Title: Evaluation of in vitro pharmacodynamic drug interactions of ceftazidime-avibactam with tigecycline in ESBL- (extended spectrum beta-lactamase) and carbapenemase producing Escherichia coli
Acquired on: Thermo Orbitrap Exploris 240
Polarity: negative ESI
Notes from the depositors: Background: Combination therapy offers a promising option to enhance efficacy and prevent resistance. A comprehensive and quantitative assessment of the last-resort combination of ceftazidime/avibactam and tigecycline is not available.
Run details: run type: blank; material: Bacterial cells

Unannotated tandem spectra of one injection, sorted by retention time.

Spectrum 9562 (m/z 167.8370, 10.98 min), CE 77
167.8375 <10>
153.9959 <3>
137.1215 <3>
132.8681 <100>
70.0625 <3>
59.0640 <3>

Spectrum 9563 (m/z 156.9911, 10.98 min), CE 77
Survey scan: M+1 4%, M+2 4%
112.9230 <25>
59.0139 <100>
54.0551 <6>
50.0772 <6>

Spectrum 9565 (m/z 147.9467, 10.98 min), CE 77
114.4260 <12>
103.9569 <100>
102.1664 <9>
85.0601 <10>
84.9467 <9>
63.7417 <9>

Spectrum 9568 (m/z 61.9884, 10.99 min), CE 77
61.9885 <100>
45.9935 <7>

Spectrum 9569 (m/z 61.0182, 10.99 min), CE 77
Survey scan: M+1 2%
61.0181 <100>

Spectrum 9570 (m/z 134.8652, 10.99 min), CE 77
134.8657 <100>
99.9259 <7>

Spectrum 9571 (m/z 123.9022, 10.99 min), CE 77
123.9023 <100>
70.3113 <1>
41.0145 <2>

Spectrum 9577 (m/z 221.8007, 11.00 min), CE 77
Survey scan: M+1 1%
221.8007 <17>
123.9023 <100>

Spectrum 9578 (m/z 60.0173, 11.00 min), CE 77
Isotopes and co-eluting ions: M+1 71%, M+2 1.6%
60.0173 <100>

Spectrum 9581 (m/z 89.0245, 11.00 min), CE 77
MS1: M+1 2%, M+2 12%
89.0246 <100>
43.0191 <42>

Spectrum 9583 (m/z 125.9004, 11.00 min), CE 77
125.9000 <100>
95.4940 <1>
91.7953 <1>
66.3516 <1>
63.5688 <1>

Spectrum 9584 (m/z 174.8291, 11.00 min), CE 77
174.8285 <100>
162.9814 <17>
106.2833 <20>
103.8755 <17>
73.1375 <18>
50.5777 <17>

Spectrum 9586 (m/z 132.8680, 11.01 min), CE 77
132.8681 <100>
97.9317 <1>

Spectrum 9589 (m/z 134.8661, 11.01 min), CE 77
134.8657 <100>
99.9260 <6>

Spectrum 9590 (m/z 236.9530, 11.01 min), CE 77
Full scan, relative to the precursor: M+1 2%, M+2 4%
230.9175 <4>
163.9351 <4>
149.8184 <4>
136.8631 <9>
134.8660 <4>
116.9287 <100>
114.9361 <23>
100.9339 <5>
99.9260 <39>
85.9735 <4>

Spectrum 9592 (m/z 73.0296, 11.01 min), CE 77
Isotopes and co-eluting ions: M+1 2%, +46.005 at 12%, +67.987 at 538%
73.0296 <100>
40.1597 <7>

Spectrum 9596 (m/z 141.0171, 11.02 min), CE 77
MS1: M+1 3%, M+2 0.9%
59.0139 <100>

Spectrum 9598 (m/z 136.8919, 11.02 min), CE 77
136.8918 <100>
99.9257 <13>
59.0140 <3>

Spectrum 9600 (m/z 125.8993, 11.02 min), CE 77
125.9001 <100>
116.3202 <1>
111.2927 <2>
95.1845 <2>
60.6191 <1>

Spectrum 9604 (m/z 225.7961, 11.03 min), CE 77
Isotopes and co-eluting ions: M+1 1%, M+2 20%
225.7962 <26>
127.8975 <24>
125.9000 <100>
123.9022 <25>

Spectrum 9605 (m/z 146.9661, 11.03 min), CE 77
61.9885 <100>
45.9935 <5>

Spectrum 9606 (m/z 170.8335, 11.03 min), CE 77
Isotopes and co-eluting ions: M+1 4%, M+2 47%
170.8337 <100>
52.9886 <5>

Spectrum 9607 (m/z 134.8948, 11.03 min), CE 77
134.8947 <100>
99.9260 <13>

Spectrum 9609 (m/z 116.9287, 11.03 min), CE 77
116.9287 <100>
99.9259 <39>
49.8826 <1>
47.6828 <1>

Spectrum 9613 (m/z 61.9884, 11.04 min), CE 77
61.9885 <100>
45.9935 <6>

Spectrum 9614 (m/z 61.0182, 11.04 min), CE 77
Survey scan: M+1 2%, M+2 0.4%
61.0181 <100>
55.0193 <1>

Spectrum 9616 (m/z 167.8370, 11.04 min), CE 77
167.8369 <8>
132.8681 <100>
74.0708 <3>
65.2372 <3>
41.0862 <3>

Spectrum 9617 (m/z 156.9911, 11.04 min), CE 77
112.9225 <31>
59.0139 <100>

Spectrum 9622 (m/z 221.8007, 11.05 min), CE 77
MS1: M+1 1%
221.8010 <17>
123.9023 <100>

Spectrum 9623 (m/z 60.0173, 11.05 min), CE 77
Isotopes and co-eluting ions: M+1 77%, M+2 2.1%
60.0173 <100>

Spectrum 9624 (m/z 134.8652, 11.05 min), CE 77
134.8656 <100>
99.9259 <8>

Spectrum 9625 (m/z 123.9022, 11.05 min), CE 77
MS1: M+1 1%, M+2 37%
123.9023 <100>
94.8741 <1>
49.0436 <1>

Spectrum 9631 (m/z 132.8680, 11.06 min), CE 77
132.8987 <2>
132.8680 <100>

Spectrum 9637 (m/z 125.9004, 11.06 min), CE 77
125.9000 <100>
124.3698 <1>
114.2730 <1>
109.1887 <2>
81.0626 <2>
63.3798 <1>
46.5929 <1>

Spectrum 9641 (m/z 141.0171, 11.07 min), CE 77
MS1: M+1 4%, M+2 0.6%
59.0139 <100>

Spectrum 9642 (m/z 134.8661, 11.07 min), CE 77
134.8657 <100>
99.9261 <7>

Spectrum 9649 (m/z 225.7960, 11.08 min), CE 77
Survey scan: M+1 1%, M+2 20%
225.7963 <29>
127.8976 <26>
125.9000 <100>
123.9023 <25>

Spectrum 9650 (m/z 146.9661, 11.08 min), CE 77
61.9885 <100>
45.9934 <4>

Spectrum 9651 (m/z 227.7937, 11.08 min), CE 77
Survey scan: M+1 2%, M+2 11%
227.7939 <16>
145.7023 <6>
127.8975 <100>
125.9001 <95>
61.2747 <6>
59.5248 <5>

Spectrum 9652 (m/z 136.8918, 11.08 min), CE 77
136.8918 <100>
99.9259 <14>
92.9777 <3>
59.0139 <5>
51.0376 <2>

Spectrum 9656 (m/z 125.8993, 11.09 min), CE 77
125.9000 <100>
74.9470 <1>
53.9301 <1>
49.0347 <1>

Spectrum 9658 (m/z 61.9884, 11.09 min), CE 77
61.9885 <100>
45.9935 <7>

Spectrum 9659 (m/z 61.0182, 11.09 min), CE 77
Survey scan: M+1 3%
61.0182 <100>
42.9085 <1>

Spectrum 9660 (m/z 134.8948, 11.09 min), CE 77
134.8947 <100>
99.9259 <12>

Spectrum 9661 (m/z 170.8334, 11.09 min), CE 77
170.8336 <100>
121.7710 <6>
101.8198 <7>
98.1957 <6>
96.8628 <7>
57.3381 <6>
49.9579 <6>

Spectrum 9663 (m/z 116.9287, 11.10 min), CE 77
116.9287 <100>
99.9260 <35>
61.7636 <1>

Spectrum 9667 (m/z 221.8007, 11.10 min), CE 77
221.8007 <19>
123.9023 <100>

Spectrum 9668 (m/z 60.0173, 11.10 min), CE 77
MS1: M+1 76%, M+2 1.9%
60.0173 <100>

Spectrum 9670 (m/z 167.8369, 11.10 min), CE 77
167.8372 <12>
132.8681 <100>
59.2678 <3>
51.4549 <3>
46.0109 <3>
45.7011 <3>
43.2226 <3>

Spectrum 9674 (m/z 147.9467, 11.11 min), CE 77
103.9568 <100>
70.6528 <9>
64.4544 <8>
45.9498 <7>
41.3084 <8>

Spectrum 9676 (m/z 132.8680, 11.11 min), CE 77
132.8681 <100>
97.9322 <1>
